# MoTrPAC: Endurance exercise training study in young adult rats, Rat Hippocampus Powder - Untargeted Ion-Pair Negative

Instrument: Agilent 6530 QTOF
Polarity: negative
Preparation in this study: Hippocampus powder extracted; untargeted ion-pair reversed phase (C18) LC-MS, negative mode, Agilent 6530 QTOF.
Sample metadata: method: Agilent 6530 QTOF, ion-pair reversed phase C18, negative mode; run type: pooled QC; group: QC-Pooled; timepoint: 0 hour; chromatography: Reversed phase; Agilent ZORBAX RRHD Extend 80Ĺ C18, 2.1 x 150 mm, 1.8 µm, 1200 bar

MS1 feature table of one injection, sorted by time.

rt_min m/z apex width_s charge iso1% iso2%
16.44 868.562 1.5e3 22 - - -
16.44 826.490 1.5e3 35 - - -
16.44 443.248 1.4e3 11 - - -
16.44 886.565 1.3e3 38 - - -
16.46 307.264 2.6e3 9 - - -
16.46 913.584 1.7e3 7 1 71 -
16.46 477.951 1.1e3 23 - - -
16.46 357.279 1.0e3 7 - - -
16.46 559.954 1.0e3 15 - - -
16.48 467.288 2.1e3 8 1 47 -
16.49 859.510 1.4e3 12 - - -
16.49 793.583 1.1e3 16 1 41 -
16.49 729.643 1.1e3 16 - - -
16.51 351.252 1.9e3 5 - - -
16.51 861.508 1.7e3 11 1 81 -
16.51 340.207 1.2e3 5 - - -
16.51 354.226 1.2e3 11 - - -
16.51 1158.989 1.2e3 9 2 78 -
16.53 1083.024 3.5e3 11 2 133 -
16.53 269.249 2.2e3 6 - - -
16.54 1094.016 1.9e3 9 2 109 -
16.54 913.515 1.2e3 22 - - -
16.54 880.506 1.1e3 8 - - -
16.54 810.493 1.0e3 23 1 64 -
16.54 882.512 1.0e3 33 - - -
16.56 1157.987 2.0e3 9 2 94 -
16.56 496.311 1.3e3 15 - - -
16.58 748.484 1.0e3 14 - - -
16.61 459.328 1.6e3 7 - - -
16.61 824.470 1.1e3 28 - - -
16.63 572.310 1.4e3 10 - - -
16.63 830.517 1.4e3 24 - - -
16.63 796.552 1.2e3 9 - - -
16.66 767.543 2.8e3 10 - - -
16.66 932.542 1.6e3 27 - - -
16.68 936.521 1.9e3 38 - - -
16.68 835.512 1.3e3 21 1 68 -
16.68 901.544 1.1e3 12 - - -
16.69 1105.471 3.1e3 39 - - -
16.69 905.535 1.0e3 18 - - -
16.71 904.549 2.1e3 13 - - -
16.73 417.323 3.3e3 9 1 35 -
16.73 908.538 1.4e3 14 1 48 -
16.74 774.494 1.1e3 14 - - -
16.76 544.282 2.0e3 60 - - -
16.76 852.535 1.8e3 36 - - -
16.76 837.554 1.1e3 13 - - -
16.76 750.071 1.1e3 16 - - -
16.78 891.537 2.0e3 12 1 64 34
16.78 1021.496 1.8e3 36 - - -
16.78 820.633 1.4e3 5 - - -
16.79 767.552 2.7e3 8 - - -
16.79 796.553 1.7e3 15 - - -
16.79 880.514 1.3e3 20 - - -
16.79 889.558 1.2e3 11 - - -
16.79 590.392 1.1e3 27 - - -
16.79 595.997 1.1e3 22 - - -
16.81 458.332 1.7e3 7 - - -
16.81 737.534 1.5e3 8 - - -
16.81 812.594 1.3e3 26 - - -
16.81 937.517 1.2e3 21 - - -
16.81 598.970 1.1e3 15 - - -
16.83 736.523 1.1e3 28 - - -
16.84 791.517 2.0e3 7 - - -
16.86 1083.024 2.8e3 9 - - -
16.86 933.543 1.5e3 11 - - -
16.86 63.994 1.1e3 9 - - -
16.88 494.331 1.4e3 13 - - -
16.88 561.358 1.2e3 16 - - -
16.88 1106.472 1.2e3 41 - - -
16.88 812.508 1.1e3 43 - - -
16.88 929.559 1.1e3 33 1 82 -
16.88 917.544 1.0e3 22 - - -
16.89 767.519 3.2e3 26 - - -
16.89 484.277 1.7e3 13 - - -
16.89 1094.016 1.4e3 12 2 94 -
16.89 818.534 1.1e3 13 - - -
16.91 793.537 3.3e3 28 - - -
16.91 793.579 2.3e3 19 - - -
16.91 915.532 1.6e3 26 1 39 -
16.91 613.383 1.1e3 17 - - -
16.93 1033.989 3.0e3 4 - - -
16.93 928.556 2.2e3 24 - - -
16.93 903.468 2.2e3 9 2 97 -
16.93 886.577 1.7e3 22 - - -
16.93 888.566 1.3e3 69 - - -
16.93 610.409 1.1e3 11 - - -
16.93 545.282 1.0e3 55 - - -
16.94 1018.013 3.6e3 7 2 120 -
16.94 821.566 2.9e3 37 - - -
16.94 704.578 1.8e3 11 - - -
16.94 1060.503 1.2e3 6 2 108 -
16.94 926.582 1.1e3 18 - - -
16.94 925.576 1.1e3 15 - - -
16.98 940.002 1.7e3 11 - - -
16.98 832.553 1.1e3 7 - - -
16.99 880.522 1.1e3 4 - - -
17.01 529.274 4.3e3 11 1 26 -
17.01 613.560 3.8e3 11 - - -
17.01 425.276 3.1e3 13 1 45 -
17.01 359.295 2.9e3 8 - - -
17.01 639.400 1.4e3 10 1 59 -
17.01 734.506 1.4e3 11 1 56 -
17.01 429.254 1.4e3 11 - - -
17.01 620.201 1.2e3 14 - - -
17.03 535.223 3.9e3 10 1 30 -
17.03 1011.859 3.0e3 11 - - -
17.03 428.251 2.8e3 12 - - -
17.03 614.252 2.4e3 10 - - -
17.03 538.199 1.9e3 7 - - -
17.03 611.278 1.9e3 7 - - -
17.03 1067.835 1.8e3 7 1 43 -
17.03 699.229 1.1e3 7 - - -
17.04 649.526 3.7e3 8 - - -
17.04 756.498 2.7e3 8 1 47 -
17.04 650.529 2.5e3 8 1 50 -
17.04 895.771 2.4e3 8 1 74 -
17.04 465.176 2.3e3 10 - - -
17.04 652.502 2.2e3 8 - - -
17.04 753.524 2.2e3 7 1 49 -
17.04 617.226 2.1e3 9 - - -
17.04 736.514 1.2e3 4 - - -
17.04 759.474 1.2e3 8 - - -
17.04 932.534 1.2e3 5 - - -
17.04 467.173 1.2e3 11 - - -
17.04 539.503 1.1e3 9 - - -
17.04 696.254 1.0e3 8 - - -
17.06 889.519 1.8e3 13 - - -
17.06 653.503 1.7e3 11 1 49 -
17.06 835.524 1.7e3 11 - - -
17.06 511.257 1.5e3 14 - - -
17.06 1070.811 1.1e3 8 - - -
17.08 1029.874 4.1e3 14 1 79 45
17.08 510.253 2.2e3 10 - - -
17.08 614.562 2.1e3 10 - - -
17.08 1012.860 2.0e3 13 1 71 -
17.08 958.964 1.9e3 11 2 90 -
17.08 507.279 1.7e3 11 - - -
17.08 889.525 1.6e3 15 - - -
17.08 936.531 1.5e3 8 - - -
17.08 832.535 1.2e3 6 - - -
17.08 731.536 1.2e3 6 1 62 -
17.08 430.255 1.0e3 10 - - -
17.09 767.541 2.5e3 12 - - -
17.09 431.226 2.0e3 12 - - -
17.09 937.484 2.0e3 12 2 77 -
17.09 734.622 1.7e3 20 - - -
17.09 948.972 1.6e3 10 2 57 -
17.09 1069.599 1.6e3 8 2 75 -
17.09 740.523 1.5e3 20 - - -
17.09 513.228 1.4e3 11 - - -
17.09 898.624 1.2e3 10 - - -
17.11 957.473 1.6e3 16 - - -
17.11 927.461 1.4e3 9 2 71 -
17.11 572.312 1.3e3 11 - - -
17.13 947.969 2.4e3 12 2 73 -
17.14 564.345 3.3e3 8 1 45 -
17.14 394.258 2.5e3 10 - - -
17.14 391.284 2.2e3 8 - - -
17.14 615.535 2.1e3 5 1 46 -
17.14 593.552 1.4e3 5 - - -
17.14 745.623 1.0e3 7 - - -
17.16 794.538 2.1e3 37 - - -
17.16 802.614 1.8e3 17 - - -
17.16 977.912 1.7e3 7 1 76 52
17.16 1086.543 1.6e3 11 - - -
17.16 1097.031 1.6e3 19 - - -
17.16 835.539 1.2e3 9 - - -
17.16 749.613 1.1e3 22 - - -
17.16 473.285 1.1e3 7 - - -
17.18 1086.038 2.8e3 11 - - -
17.18 788.547 2.3e3 17 - - -
17.18 494.330 1.7e3 27 - - -
17.18 476.263 1.1e3 9 - - -
17.18 832.553 1.0e3 9 - - -
17.19 1105.037 3.9e3 10 2 109 -
17.19 1137.514 3.9e3 13 2 114 -
17.19 1180.001 1.9e3 13 2 95 -
17.21 446.331 3.1e3 8 - - -
17.21 958.621 1.8e3 23 - - -
17.21 733.547 1.4e3 29 - - -
17.21 1181.002 1.3e3 8 - - -
17.23 845.565 1.9e3 13 - - -
17.23 1115.020 1.7e3 12 2 132 -
17.23 850.641 1.4e3 34 - - -
17.23 853.551 1.3e3 26 - - -
17.23 930.562 1.1e3 10 - - -
17.24 409.312 3.8e3 8 1 32 -
17.24 447.334 1.6e3 7 - - -
17.24 558.295 1.2e3 13 - - -
17.24 748.615 1.0e3 7 - - -
17.26 1066.033 1.1e3 8 - - -
17.28 838.561 1.6e3 26 - - -
17.28 813.593 1.4e3 15 - - -
17.28 477.953 1.2e3 18 - - -
17.28 821.633 1.1e3 20 - - -
17.28 852.535 1.1e3 14 - - -
17.28 882.517 1.1e3 32 - - -
17.28 606.380 1.0e3 8 - - -
17.29 472.347 3.5e3 9 1 44 -
17.29 815.561 1.2e3 10 - - -
17.29 929.550 1.2e3 13 - - -
17.29 557.325 1.1e3 9 - - -
17.29 737.530 1.0e3 24 - - -
17.33 1076.535 3.7e3 13 1 23 -
17.33 1087.028 1.5e3 12 2 83 -
17.33 851.646 1.2e3 22 - - -
17.33 1097.539 1.1e3 21 - - -
17.34 845.571 2.3e3 19 - - -
17.34 815.523 1.2e3 6 - - -
17.36 863.565 1.5e3 20 - - -
17.36 899.539 1.2e3 11 - - -
17.36 855.570 1.1e3 8 - - -
17.38 742.651 2.2e3 32 - - -
17.38 785.578 1.2e3 15 - - -
17.39 734.615 1.7e3 18 - - -
17.41 427.322 2.6e3 10 - - -
17.41 936.531 1.6e3 9 - - -
17.41 739.511 1.1e3 6 - - -
17.41 562.930 1.0e3 7 - - -
